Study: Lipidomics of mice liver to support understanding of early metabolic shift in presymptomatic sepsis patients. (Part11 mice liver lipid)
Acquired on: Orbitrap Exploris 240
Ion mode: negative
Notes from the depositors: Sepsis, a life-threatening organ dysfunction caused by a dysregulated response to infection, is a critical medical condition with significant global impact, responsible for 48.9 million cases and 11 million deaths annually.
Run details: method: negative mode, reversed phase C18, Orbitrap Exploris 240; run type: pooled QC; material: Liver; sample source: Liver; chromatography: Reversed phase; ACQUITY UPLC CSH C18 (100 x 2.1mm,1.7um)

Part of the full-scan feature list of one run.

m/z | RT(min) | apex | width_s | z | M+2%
321.982 | 0.75 | 1.8e6 | 4 | 1 | 16
224.027 | 0.75 | 1.6e6 | 3 | 1 | -
405.011 | 0.75 | 1.5e6 | 4 | 1 | 11
225.025 | 0.75 | 1.2e6 | 3 | - | -
504.085 | 0.75 | 1.0e6 | 3 | 1 | 12
226.007 | 0.75 | 7.9e5 | 3 | - | -
240.059 | 0.75 | 7.5e5 | 3 | - | -
227.005 | 0.75 | 5.6e5 | 4 | - | -
241.057 | 0.75 | 5.1e5 | 3 | - | -
423.935 | 0.75 | 4.4e5 | 5 | 1 | 43
357.013 | 0.75 | 4.0e5 | 3 | - | -
375.024 | 0.75 | 3.8e5 | 4 | - | -
400.944 | 0.75 | 3.1e5 | 3 | - | -
338.984 | 0.75 | 2.7e5 | 3 | - | -
339.056 | 0.75 | 2.4e5 | 3 | - | -
491.994 | 0.75 | 2.2e5 | 8 | - | -
456.991 | 0.75 | 2.1e5 | 3 | - | -
398.943 | 0.75 | 2.1e5 | 3 | - | -
574.038 | 0.75 | 2.0e5 | 4 | - | -
530.042 | 0.75 | 1.8e5 | 3 | - | -
421.226 | 0.75 | 1.8e5 | 4 | - | -
381.987 | 0.75 | 1.8e5 | 5 | - | -
353.013 | 0.75 | 1.8e5 | 3 | - | -
397.945 | 0.75 | 1.8e5 | 3 | - | -
381.950 | 0.75 | 1.7e5 | 3 | - | -
376.024 | 0.75 | 1.7e5 | 5 | - | -
378.857 | 0.75 | 1.7e5 | 15 | - | -
399.035 | 0.77 | 7.3e5 | 5 | 1 | -
327.034 | 0.77 | 6.5e5 | 4 | - | -
329.029 | 0.77 | 4.5e5 | 5 | 1 | -
449.951 | 0.77 | 4.4e5 | 3 | - | -
608.036 | 0.77 | 4.4e5 | 5 | 1 | -
371.041 | 0.77 | 3.9e5 | 5 | 1 | -
248.900 | 0.77 | 3.0e5 | 5 | - | -
579.082 | 0.77 | 2.1e5 | 3 | - | -
481.009 | 0.77 | 2.0e5 | 3 | - | -
447.059 | 0.77 | 1.8e5 | 4 | - | -
459.980 | 0.77 | 1.8e5 | 5 | - | -
451.948 | 0.77 | 1.7e5 | 5 | - | -
398.038 | 0.77 | 1.7e5 | 5 | - | -
